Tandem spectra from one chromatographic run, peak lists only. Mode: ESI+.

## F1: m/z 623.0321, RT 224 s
289.9444;0.063
331.9522;0.129
351.9589;0.108
393.9702;0.230
413.9736;0.137
415.9699;0.120
455.9883;0.180
457.9848;0.067
475.9938;0.197
477.9888;0.385
540.0061;1.000
541.0055;0.141
558.0176;0.335
623.0313;0.943

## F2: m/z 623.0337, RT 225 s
289.9402;0.074
331.9523;0.160
351.9564;0.076
393.9705;0.268
413.9759;0.149
415.9726;0.144
455.9876;0.225
457.9832;0.106
475.9952;0.294
477.9874;0.417
540.0053;0.938
541.0042;0.106
558.0163;0.368
623.0306;1.000

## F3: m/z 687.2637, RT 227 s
323.1004;0.021
337.0345;0.044
337.1144;1.000
338.1149;0.253
339.1137;0.040
355.0466;0.034
355.1254;0.561
356.1267;0.115
357.1281;0.024

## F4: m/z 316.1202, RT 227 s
162.0573;0.107
199.0914;0.142
210.0898;0.157
212.0898;0.157
213.1030;0.331
226.0737;0.451
227.1176;0.573
228.0978;0.115
229.0966;0.113
240.0903;0.336
241.0962;1.000
255.1088;0.329
256.0994;0.295
272.1186;0.120

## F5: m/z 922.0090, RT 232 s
184.0734;0.050
198.0560;0.048
262.0738;0.043
297.2236;0.043
337.1011;0.044
371.0849;0.049
413.2618;0.058
535.0865;0.044
535.1982;0.044
596.1701;0.050
701.2818;0.044
790.0043;0.096
922.0118;1.000

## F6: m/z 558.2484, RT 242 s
95.0570;0.029
118.0897;0.028
148.0088;0.060
150.0040;0.041
184.0688;0.028
213.1662;0.033
223.0668;0.029
269.1588;0.028
271.1086;0.027
298.1030;0.028
522.2086;0.026
522.2424;0.058
523.1951;0.032
558.2496;1.000

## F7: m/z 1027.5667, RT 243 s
229.1069;0.100
353.1512;0.118
460.2444;0.213
461.2632;0.121
462.2687;0.530
478.2664;0.508
479.2713;0.261
480.2788;0.287
496.2705;1.000
497.2713;0.200
514.2776;0.520
515.2849;0.198
559.2501;0.110
560.2570;0.158

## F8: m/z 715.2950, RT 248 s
337.1139;1.000
338.1169;0.192
339.1221;0.024
369.1396;0.537
370.1430;0.117

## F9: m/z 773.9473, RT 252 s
319.2407;0.028
337.2513;0.156
338.2546;0.044
462.2655;1.000
463.2694;0.302
464.2675;0.086
480.2766;0.433
481.2801;0.126
482.2782;0.034
498.2869;0.289
499.2910;0.086
500.2894;0.028
516.2985;0.102
517.3007;0.034

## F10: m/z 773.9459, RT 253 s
319.2421;0.028
337.2508;0.150
338.2549;0.037
462.2656;1.000
463.2691;0.297
464.2669;0.091
480.2762;0.417
481.2794;0.123
482.2763;0.036
498.2871;0.263
499.2900;0.081
500.2899;0.025
516.2975;0.096
517.3002;0.032

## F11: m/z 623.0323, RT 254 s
289.9421;0.077
331.9516;0.115
351.9597;0.087
393.9703;0.209
413.9773;0.130
415.9708;0.132
455.9849;0.185
457.9814;0.072
475.9945;0.233
477.9877;0.350
540.0052;0.957
541.0101;0.105
558.0148;0.326
623.0310;1.000

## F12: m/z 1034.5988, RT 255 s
337.2505;0.121
462.2655;1.000
463.2688;0.323
464.2669;0.095
480.2753;0.469
481.2791;0.155
482.2776;0.049
498.2863;0.335
499.2898;0.106
500.2888;0.036
516.2971;0.125
517.3000;0.038
1031.5934;0.067
1032.5979;0.042

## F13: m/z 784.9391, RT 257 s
184.0742;0.271
337.2485;0.139
413.2658;0.088
462.2653;0.911
463.2689;0.268
464.2667;0.085
480.2745;0.363
481.2779;0.107
498.2837;0.189
499.2924;0.087
520.2692;0.227
538.2795;1.000
539.2820;0.277
540.2800;0.102

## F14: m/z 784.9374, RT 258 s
184.0737;0.381
337.2522;0.165
413.2634;0.084
462.2661;1.000
463.2697;0.299
464.2692;0.080
480.2779;0.365
481.2791;0.127
498.2889;0.176
502.2586;0.104
520.2674;0.233
538.2803;0.995
539.2828;0.358
540.2816;0.114

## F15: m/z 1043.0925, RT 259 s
462.2674;0.572
463.2698;0.171
480.2763;0.605
481.2773;0.139
498.2881;0.606
499.2928;0.185
516.2988;0.425
517.3035;0.122
538.2815;1.000
539.2823;0.246
540.2856;0.095
1031.5997;0.377
1032.5919;0.196
1033.5959;0.117

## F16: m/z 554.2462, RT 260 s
148.0032;0.015
184.0734;0.056
185.0768;0.015
395.2343;0.009
413.2662;0.009
500.2091;0.034
502.2555;0.016
518.2288;0.029
519.2166;0.010
520.2663;0.011
536.2350;0.100
537.2335;0.030
538.2499;0.013
554.2458;1.000

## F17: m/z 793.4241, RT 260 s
184.0704;0.146
337.2484;0.293
462.2658;1.000
463.2679;0.301
464.2657;0.126
480.2779;0.443
481.2747;0.114
498.2851;0.183
500.2148;0.141
520.2734;0.313
538.2056;0.140
538.2791;0.932
539.2722;0.153
560.2496;0.158

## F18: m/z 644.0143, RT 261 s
184.0715;0.102
253.2005;0.140
269.1896;0.093
337.2445;0.083
379.3027;0.080
395.2952;0.124
397.2584;0.119
397.3159;0.205
398.3190;0.078
415.2755;0.076
415.3037;0.127
554.2440;1.000
555.2466;0.287
572.2501;0.091

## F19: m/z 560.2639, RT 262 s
242.0115;0.032
244.0063;0.017
337.2526;0.049
338.2415;0.018
365.1004;0.018
439.2921;0.027
504.2342;0.027
522.2295;0.037
524.2356;0.021
554.2429;0.056
555.2512;0.019
557.2257;0.017
558.2339;0.031
560.2593;1.000

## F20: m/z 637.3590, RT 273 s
184.0728;0.064
253.1977;0.035
414.1728;0.031
459.2160;0.039
459.3041;0.234
460.3100;0.091
461.1660;0.032
461.2326;0.092
461.3211;1.000
462.3168;0.305
463.3357;0.059
479.3289;0.044
593.3294;0.038
635.3423;0.088

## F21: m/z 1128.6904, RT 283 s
363.3032;0.146
381.3127;0.833
382.3159;0.268
399.3249;1.000
400.3253;0.252
417.3354;0.715
418.3392;0.245
464.2801;0.926
465.2800;0.195
482.2858;0.208
557.3474;0.202
575.3622;0.279
576.3591;0.151
593.3740;0.165

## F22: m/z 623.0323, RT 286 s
289.9439;0.077
331.9532;0.129
351.9553;0.084
393.9705;0.208
413.9771;0.143
415.9709;0.170
455.9869;0.256
475.9920;0.226
477.9890;0.334
478.9884;0.066
540.0041;1.000
541.0062;0.094
558.0156;0.324
623.0308;0.921

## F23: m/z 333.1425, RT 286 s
171.0898;0.029
195.0909;0.031
199.0918;0.053
213.1035;0.245
214.1038;0.032
227.0745;0.023
241.0962;1.000
242.0991;0.120
243.1061;0.031
269.0908;0.059
273.1129;0.024
301.1161;0.047

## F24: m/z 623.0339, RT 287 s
289.9430;0.069
331.9532;0.150
351.9547;0.081
393.9731;0.232
413.9762;0.152
415.9719;0.148
455.9860;0.216
457.9792;0.055
475.9934;0.234
477.9902;0.416
540.0052;1.000
541.0069;0.108
558.0181;0.305
623.0309;0.853

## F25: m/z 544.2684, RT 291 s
141.0097;0.053
165.0926;0.321
166.0938;0.098
184.0660;0.041
263.1355;0.041
317.1162;0.058
338.1235;0.032
363.1324;0.034
371.2162;0.327
372.2158;0.048
462.2326;0.032
526.2133;0.037
542.2531;0.037
544.2704;1.000

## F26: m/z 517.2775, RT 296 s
162.9991;0.115
181.0041;0.085
184.0735;0.285
199.0215;1.000
201.1644;0.082
217.0319;0.266
283.2427;0.092
319.2373;0.067
337.2565;0.089
341.2442;0.167
359.2495;0.124
462.2653;0.130
464.2798;0.067
517.2730;0.210

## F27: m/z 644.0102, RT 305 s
147.1131;0.054
165.0899;0.090
184.0789;0.117
343.2627;0.064
381.3184;0.110
395.2938;0.293
396.2981;0.143
397.2985;0.103
413.2980;0.110
414.2979;0.094
471.2126;0.101
471.3086;1.000
472.3080;0.134
644.0051;0.110

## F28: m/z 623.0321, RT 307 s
165.0919;0.223
331.9532;0.149
351.9594;0.136
393.9694;0.256
395.2936;0.528
413.9727;0.180
415.9754;0.146
455.9859;0.221
475.9943;0.316
477.9904;0.417
540.0079;1.000
541.0129;0.162
558.0164;0.407
623.0331;0.978

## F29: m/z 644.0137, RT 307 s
165.0920;0.123
253.1919;0.094
321.2523;0.102
395.2942;0.393
396.3014;0.163
397.3091;0.388
413.3053;0.115
415.3181;0.182
435.3318;0.119
471.3071;1.000
472.2982;0.151
489.2888;0.098
554.2104;0.107
644.0056;0.113

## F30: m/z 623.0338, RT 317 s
289.9422;0.068
331.9542;0.105
351.9579;0.101
393.9684;0.188
413.9756;0.138
415.9673;0.127
455.9886;0.277
457.9789;0.072
475.9919;0.210
477.9890;0.396
540.0057;1.000
541.0062;0.120
558.0159;0.356
623.0303;0.960

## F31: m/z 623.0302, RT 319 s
289.9417;0.075
331.9532;0.096
351.9547;0.089
353.9580;0.070
393.9704;0.227
413.9752;0.214
415.9725;0.117
455.9879;0.201
475.9921;0.199
477.9907;0.376
540.0059;0.899
541.0098;0.123
558.0192;0.278
623.0322;1.000

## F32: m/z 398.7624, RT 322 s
163.0166;0.082
184.0735;0.135
201.1662;0.082
217.1960;0.121
225.1606;0.072
253.1996;0.088
319.1932;0.223
331.2196;0.078
335.1878;0.107
337.2048;1.000
338.2022;0.117
355.2145;0.086
396.3184;0.169
397.2184;0.065

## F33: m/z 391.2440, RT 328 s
121.0313;0.058
131.0884;0.047
149.0261;1.000
150.0271;0.124
151.0361;0.048
163.1157;0.047
167.0360;0.057
184.0793;0.089
213.0273;0.051
237.0754;0.050
255.2064;0.052
259.1031;0.048
281.1405;0.063
389.2300;0.115

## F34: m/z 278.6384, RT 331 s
104.1091;0.372
124.9995;0.098
131.0014;0.119
149.0129;0.172
167.0235;0.129
181.0279;0.131
184.0730;1.000
190.9653;0.118
198.9705;0.132
210.9689;0.087
216.9796;0.196
228.9785;0.255
240.0949;0.166
254.9956;0.139

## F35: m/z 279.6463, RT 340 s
104.1050;0.102
124.9987;0.232
150.0394;0.077
172.9329;0.081
179.0542;0.079
181.0269;0.209
184.0753;1.000
190.9662;0.111
216.9753;0.163
228.9778;0.094
233.1313;0.084
240.1000;0.493
241.1077;0.142
258.0463;0.092

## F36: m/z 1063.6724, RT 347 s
104.1070;0.333
184.0728;1.000
459.2474;0.088
496.3379;0.231
518.3197;0.272
520.3375;0.948
521.3406;0.283
542.3176;0.146
544.3385;0.924
545.3408;0.268
566.3201;0.234
568.3361;0.251
569.3411;0.093
1063.6808;0.148

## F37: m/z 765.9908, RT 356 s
104.1075;0.373
146.9822;0.030
184.0730;0.223
185.0762;0.027
459.2484;0.438
460.2484;0.117
478.3258;0.031
496.3377;0.129
497.3408;0.032
518.3187;1.000
519.3230;0.285
520.3283;0.051
522.3507;0.051
544.3391;0.048

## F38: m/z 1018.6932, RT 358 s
104.1067;0.149
184.0729;1.000
185.0746;0.059
459.2443;0.113
460.2474;0.052
478.3290;0.031
496.3371;0.534
497.3403;0.149
518.3188;0.212
519.3235;0.156
520.3316;0.054
522.3520;0.324
523.3578;0.100
1018.6919;0.036

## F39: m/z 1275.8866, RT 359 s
104.1080;0.227
184.0728;0.999
459.2455;0.124
496.3378;0.296
518.3193;1.000
519.3209;0.218
522.3560;0.176
721.4770;0.117
758.5674;0.220
780.5501;0.774
781.5539;0.364
782.5646;0.299
783.5722;0.122
1275.8954;0.239

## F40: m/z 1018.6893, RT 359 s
104.1069;0.221
184.0733;1.000
459.2461;0.142
460.2495;0.065
496.3351;0.698
497.3404;0.233
498.3447;0.051
518.3141;0.198
519.3248;0.160
520.3306;0.087
522.3536;0.515
523.3550;0.177
544.3311;0.048
1018.6904;0.062

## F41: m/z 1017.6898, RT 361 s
104.1074;0.215
184.0729;0.594
185.0751;0.032
478.3293;0.058
496.3365;1.000
497.3398;0.268
498.3405;0.053
504.3382;0.045
522.3525;0.990
523.3560;0.308
524.3555;0.046
544.3336;0.046
1017.6933;0.144

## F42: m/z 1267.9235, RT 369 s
104.1080;0.050
184.0737;1.000
185.0746;0.048
510.3520;0.581
511.2977;0.043
511.3567;0.210
532.3436;0.041
758.5674;0.606
759.5713;0.269
760.5878;0.049
780.5404;0.078
781.5458;0.046
804.5439;0.055
1267.9257;0.176

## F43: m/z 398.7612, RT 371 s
124.9983;0.070
163.0126;0.095
181.0246;0.043
184.0712;0.106
216.9817;0.045
317.1790;0.037
319.1899;0.182
320.1936;0.042
331.2146;0.176
335.1863;0.051
337.2033;1.000
338.2083;0.218
339.2151;0.080
355.2125;0.146

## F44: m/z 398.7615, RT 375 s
124.9992;0.044
163.0137;0.106
181.0274;0.069
184.0723;0.056
313.2068;0.043
317.1765;0.043
319.1910;0.149
320.1911;0.049
331.2153;0.122
337.2023;1.000
338.2053;0.137
339.2091;0.063
355.2098;0.159
360.2179;0.057

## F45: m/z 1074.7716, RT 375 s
146.9812;0.271
184.0700;0.148
575.5026;0.059
597.4848;0.253
598.4873;0.093
695.4590;0.099
721.4779;0.386
722.4865;0.150
754.5380;0.186
755.5483;0.062
778.5338;0.070
780.5530;1.000
781.5522;0.661
782.5684;0.156

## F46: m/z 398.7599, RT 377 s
124.9987;0.096
163.0164;0.130
181.0278;0.056
184.0700;0.079
319.1574;0.046
319.1938;0.177
331.2144;0.125
332.2179;0.036
335.1915;0.040
337.2021;1.000
338.2083;0.153
339.2093;0.063
355.2149;0.123
360.2195;0.063

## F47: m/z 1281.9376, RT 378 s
184.0729;1.000
185.0761;0.057
524.3685;0.428
525.3729;0.118
546.3508;0.025
756.5559;0.024
758.5691;0.458
759.5707;0.212
760.5741;0.053
1279.9199;0.022
1281.9387;0.287

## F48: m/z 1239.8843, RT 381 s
184.0731;1.000
185.0768;0.056
721.4776;0.042
756.5520;0.046
757.5609;0.021
758.3634;0.023
758.5683;0.972
759.5722;0.444
760.5770;0.121
778.5367;0.020
780.5517;0.276
781.5529;0.089
782.5537;0.021

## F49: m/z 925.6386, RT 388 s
104.1083;0.301
184.0733;0.170
411.3168;0.109
429.3275;0.170
487.2724;0.157
488.2855;0.060
524.3742;0.349
546.3500;1.000
547.3494;0.271
548.3497;0.073
780.5420;0.262
781.5588;0.151
782.5598;0.061
922.0092;0.085

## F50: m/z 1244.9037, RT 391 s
146.9826;0.024
184.0725;0.153
597.4842;0.051
598.4769;0.020
721.4781;0.134
722.4794;0.055
758.5678;0.022
778.5335;0.045
780.5494;1.000
781.5540;0.466
782.5656;0.182
783.5739;0.063
784.5845;0.022

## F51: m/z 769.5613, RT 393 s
146.9820;0.081
184.0725;1.000
185.0785;0.040
575.5020;0.022
597.4844;0.058
626.5208;0.021
721.4817;0.063
722.4838;0.025
758.5668;0.102
759.5695;0.042

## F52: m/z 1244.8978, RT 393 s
146.9846;0.026
184.0726;0.178
546.3514;0.020
597.4819;0.060
721.4775;0.112
722.4794;0.054
758.5605;0.033
759.5602;0.023
778.5146;0.044
779.5247;0.028
780.5505;1.000
781.5518;0.537
782.5542;0.228
783.5730;0.064

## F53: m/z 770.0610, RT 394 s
146.9823;0.061
184.0733;1.000
185.0760;0.060
597.4825;0.050
598.4899;0.023
721.4779;0.060
722.4904;0.043
758.5659;0.108
759.5759;0.054

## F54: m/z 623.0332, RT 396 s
184.0741;0.100
289.9382;0.112
331.9532;0.153
351.9556;0.116
393.9692;0.297
413.9780;0.161
415.9672;0.113
455.9926;0.212
475.9967;0.248
477.9887;0.413
540.0052;1.000
541.0126;0.138
558.0147;0.381
623.0342;0.807

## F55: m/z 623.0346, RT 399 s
184.0718;0.109
331.9548;0.101
351.9608;0.130
393.9689;0.285
395.9648;0.104
413.9776;0.172
415.9701;0.162
455.9880;0.240
475.9883;0.257
477.9856;0.287
540.0082;1.000
541.0134;0.172
558.0190;0.279
623.0363;0.878

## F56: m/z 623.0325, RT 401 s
184.0717;0.408
289.9436;0.102
331.9532;0.142
351.9563;0.131
393.9646;0.272
413.9779;0.187
415.9801;0.192
455.9830;0.187
475.9942;0.251
477.9385;0.131
477.9861;0.406
540.0056;0.943
558.0193;0.418
623.0300;1.000

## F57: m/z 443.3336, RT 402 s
99.0433;0.158
100.0460;0.026
113.0608;0.016
124.9984;0.038
133.0987;0.018
159.0746;0.019
165.0712;0.016
184.0744;0.032
184.1009;0.017
185.0644;0.022
213.1965;0.022
337.2062;0.044
338.2069;0.024
443.3333;1.000

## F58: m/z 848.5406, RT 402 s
146.9816;1.000
184.0724;0.981
575.4978;0.212
576.5011;0.130
597.4879;0.387
598.4938;0.283
721.4766;0.670
722.4859;0.371
723.4706;0.166
780.4512;0.189
780.5560;0.912
781.5497;0.526
782.4822;0.106
782.5524;0.115

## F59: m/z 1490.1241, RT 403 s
184.0723;1.000
185.0769;0.092
732.3985;0.062
732.5541;0.538
733.5627;0.222
734.5554;0.084
758.5724;0.461
759.5753;0.275
760.5695;0.066
778.5398;0.061
780.5538;0.242
781.5543;0.103
1488.1307;0.067
1490.1306;0.307

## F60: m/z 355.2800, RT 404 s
101.0380;0.065
107.0776;0.054
115.0590;0.069
119.0867;0.079
184.0683;0.215
205.1865;0.056
226.1453;0.051
355.2802;1.000

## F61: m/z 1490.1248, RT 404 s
184.0724;1.000
185.0760;0.064
730.5391;0.044
732.4570;0.079
732.5522;0.454
733.5583;0.194
734.5620;0.065
758.5701;0.475
759.5790;0.267
760.5729;0.092
780.5473;0.163
781.5527;0.084
783.5741;0.036
1490.1273;0.330

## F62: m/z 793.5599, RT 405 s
146.9837;0.101
184.0732;1.000
185.0761;0.091
597.4821;0.063
609.4854;0.030
621.4849;0.043
721.4767;0.061
722.4885;0.029
745.4689;0.034
747.4854;0.024
759.5849;0.027
780.4678;0.027
780.5503;0.184
781.5522;0.070

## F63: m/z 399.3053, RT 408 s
125.0016;0.106
163.0159;0.116
181.0276;0.047
184.0755;0.081
216.9717;0.041
319.1887;0.114
331.2122;0.171
335.1875;0.038
337.2038;0.955
338.2080;0.204
339.2061;0.043
355.2169;0.089
356.2234;0.054
399.3064;1.000

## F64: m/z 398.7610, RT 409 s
125.0001;0.083
163.0173;0.114
181.0268;0.054
184.0719;0.093
313.2054;0.035
319.1921;0.169
320.1927;0.039
331.2151;0.160
337.2030;1.000
338.1571;0.048
338.2067;0.177
339.2079;0.067
355.2102;0.141
360.2202;0.050

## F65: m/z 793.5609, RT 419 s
146.9806;0.140
184.0724;1.000
185.0740;0.049
597.4767;0.043
621.4841;0.057
721.4737;0.069
722.4694;0.032
745.4767;0.054
746.4899;0.027
758.5634;0.049
780.5485;0.204
781.5571;0.079
782.5545;0.046
793.5589;0.040

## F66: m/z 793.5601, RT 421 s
146.9818;0.138
184.0733;1.000
185.0754;0.110
597.4898;0.050
598.4881;0.042
621.4810;0.058
647.5013;0.025
721.4705;0.068
722.4819;0.037
745.4808;0.038
758.5674;0.037
780.5555;0.166
781.5562;0.079
782.5460;0.029

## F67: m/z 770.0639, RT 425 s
146.9808;0.076
184.0728;1.000
185.0758;0.064
597.4840;0.066
598.4905;0.025
721.4765;0.077
722.4835;0.026
758.5681;0.128
759.5733;0.063

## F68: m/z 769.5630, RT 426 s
146.9816;0.065
184.0731;1.000
185.0773;0.065
575.4996;0.020
597.4834;0.058
598.4867;0.022
721.4749;0.063
722.4767;0.028
758.5697;0.109
759.5659;0.049

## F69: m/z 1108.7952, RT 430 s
146.9814;0.160
184.0715;0.024
575.4957;0.049
597.4837;0.182
598.4885;0.077
721.3461;0.024
721.4723;0.290
722.4781;0.137
723.4803;0.039
780.3484;0.022
780.5511;1.000
781.5562;0.449
782.5458;0.101

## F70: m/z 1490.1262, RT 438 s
184.0726;1.000
185.0753;0.046
732.5522;0.577
733.5598;0.264
734.5624;0.099
746.5798;0.037
758.5710;0.666
759.5759;0.265
760.5681;0.075
772.5789;0.035
773.5842;0.025
780.5466;0.094
781.5560;0.038
1490.1254;0.463

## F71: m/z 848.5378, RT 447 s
146.9833;0.263
184.0718;1.000
185.0776;0.081
575.5092;0.089
576.5109;0.059
597.4819;0.127
598.4833;0.124
599.4832;0.055
721.4090;0.041
721.4847;0.197
722.4822;0.114
780.5533;0.347
781.5600;0.146
782.5635;0.054

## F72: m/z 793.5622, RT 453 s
146.9815;0.086
184.0733;1.000
185.0774;0.058
597.4910;0.035
623.5011;0.038
721.4773;0.054
747.4931;0.037
758.5668;0.040
780.5529;0.147
781.5575;0.072
790.5574;0.024

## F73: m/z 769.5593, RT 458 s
146.9804;0.062
184.0723;1.000
185.0753;0.053
575.4999;0.024
597.4836;0.077
598.4828;0.025
721.4756;0.092
722.4738;0.041
758.5645;0.160
759.5685;0.079
760.5749;0.023

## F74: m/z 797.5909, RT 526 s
146.9821;0.100
184.0730;1.000
185.0747;0.058
603.5317;0.028
625.5170;0.078
626.5173;0.033
723.4977;0.031
749.5070;0.094
750.5115;0.047
782.5624;0.072
783.5717;0.041
786.6000;0.154
787.6021;0.082
794.5750;0.028

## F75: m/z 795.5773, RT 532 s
146.9828;0.114
184.0733;1.000
185.0754;0.049
599.4990;0.025
603.5347;0.025
625.5186;0.085
626.5278;0.030
723.4971;0.030
749.5090;0.111
750.5107;0.044
782.5648;0.071
783.5748;0.032
786.5978;0.147
787.6065;0.069

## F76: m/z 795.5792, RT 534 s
146.9823;0.115
184.0736;1.000
185.0751;0.049
603.5353;0.035
625.5120;0.078
626.5182;0.036
723.4920;0.033
749.5123;0.129
750.5119;0.044
782.5652;0.073
783.5784;0.041
786.5978;0.154
787.6077;0.072
788.6085;0.024

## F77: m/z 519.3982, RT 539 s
184.0703;0.023
195.1003;0.024
237.1475;0.132
262.2552;0.099
477.3553;0.042
517.3713;0.026
519.3979;1.000

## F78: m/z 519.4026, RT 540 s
237.1107;0.061
237.1460;0.201
250.2300;0.047
256.2668;0.058
262.2491;0.150
280.2642;0.056
519.4016;1.000

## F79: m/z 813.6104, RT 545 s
146.9818;0.178
184.0725;1.000
185.0748;0.075
604.5364;0.047
605.5354;0.027
625.5126;0.023
626.5193;0.104
627.5217;0.052
750.5110;0.070
751.5144;0.040
809.5835;0.083
810.5917;0.074
811.5991;0.040

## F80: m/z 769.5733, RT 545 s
120.9599;0.029
146.9798;0.070
164.0113;0.038
184.0732;1.000
185.0762;0.041
341.2985;0.061
625.5040;0.033
627.5275;0.070
628.5034;0.027
629.5424;0.034
723.4901;0.045
760.5999;0.032
767.5352;0.030
769.5794;0.480

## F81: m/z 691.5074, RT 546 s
121.1049;0.026
184.0320;0.024
411.2499;0.049
412.2728;0.049
650.4644;0.023
691.5094;1.000

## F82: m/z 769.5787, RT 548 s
146.9849;0.122
164.0128;0.065
184.0732;1.000
185.0771;0.024
341.3043;0.069
599.5001;0.040
603.5431;0.026
625.5212;0.050
626.5219;0.032
627.5263;0.046
629.5603;0.055
723.4879;0.031
766.5417;0.026
769.5816;0.139

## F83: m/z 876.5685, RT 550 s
146.9824;0.846
164.9951;0.061
465.2368;0.065
603.5349;0.125
604.5443;0.085
625.5162;0.499
626.5137;0.220
627.5140;0.060
749.5077;0.508
750.5119;0.228
751.5027;0.080
808.5817;1.000
809.5852;0.449
810.5992;0.096

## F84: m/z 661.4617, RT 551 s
161.0655;0.058
179.0576;0.075
207.0643;0.062
225.0753;0.809
226.0787;0.052
243.0796;0.119
317.1598;0.057
437.2228;0.064
489.3107;0.211
549.3311;0.211
601.4425;0.248
658.5129;0.150
659.4976;0.110
661.4602;1.000

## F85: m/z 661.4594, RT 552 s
179.0670;0.068
197.0896;0.064
207.0647;0.104
225.0738;0.763
226.0838;0.095
243.0813;0.073
377.1926;0.070
489.3120;0.107
546.3839;0.098
549.3370;0.193
601.4399;0.176
658.5024;0.223
659.5017;0.141
661.4622;1.000

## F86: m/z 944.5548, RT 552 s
146.9816;0.349
469.2819;0.054
603.5511;0.086
604.5468;0.083
625.5181;0.393
626.5182;0.128
749.4663;0.276
749.5121;0.341
750.4890;0.113
808.5820;1.000
809.5760;0.412
810.5697;0.109
941.6536;0.058
942.6862;0.054

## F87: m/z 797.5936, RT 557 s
146.9821;0.089
184.0727;1.000
185.0743;0.039
599.5048;0.034
625.5131;0.093
626.5174;0.041
723.4890;0.047
749.5053;0.158
750.5143;0.058
782.5673;0.123
783.5612;0.048
786.6016;0.173
787.5985;0.096
788.6028;0.026

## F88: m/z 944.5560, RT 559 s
146.9819;0.618
147.9821;0.042
603.5339;0.188
604.5488;0.059
625.5174;0.369
626.5189;0.212
749.5129;0.501
750.4949;0.120
750.5294;0.129
751.5220;0.050
808.5807;1.000
809.5881;0.446
810.5235;0.041
810.5929;0.146

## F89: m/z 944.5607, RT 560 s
146.9808;0.508
603.5390;0.145
604.5214;0.063
625.5229;0.387
626.5178;0.139
627.5228;0.055
749.5093;0.523
750.5202;0.172
751.4500;0.056
751.4901;0.053
808.5899;1.000
809.4682;0.069
809.5969;0.456
810.5956;0.160

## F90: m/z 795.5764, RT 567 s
146.9823;0.187
184.0721;1.000
185.0741;0.067
599.4910;0.049
600.5022;0.031
625.5128;0.110
626.5150;0.036
723.4873;0.091
749.5112;0.168
750.5146;0.064
782.5652;0.211
783.5729;0.076
786.5983;0.170
787.6056;0.078

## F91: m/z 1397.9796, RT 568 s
184.0739;0.022
749.5098;0.023
750.5162;0.028
782.5677;0.024
783.5875;0.020
808.5831;1.000
809.4045;0.021
809.5840;0.513
810.5869;0.151
811.5863;0.034
832.5809;0.039

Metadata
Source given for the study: animalia
Mass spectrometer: maXis
Preparation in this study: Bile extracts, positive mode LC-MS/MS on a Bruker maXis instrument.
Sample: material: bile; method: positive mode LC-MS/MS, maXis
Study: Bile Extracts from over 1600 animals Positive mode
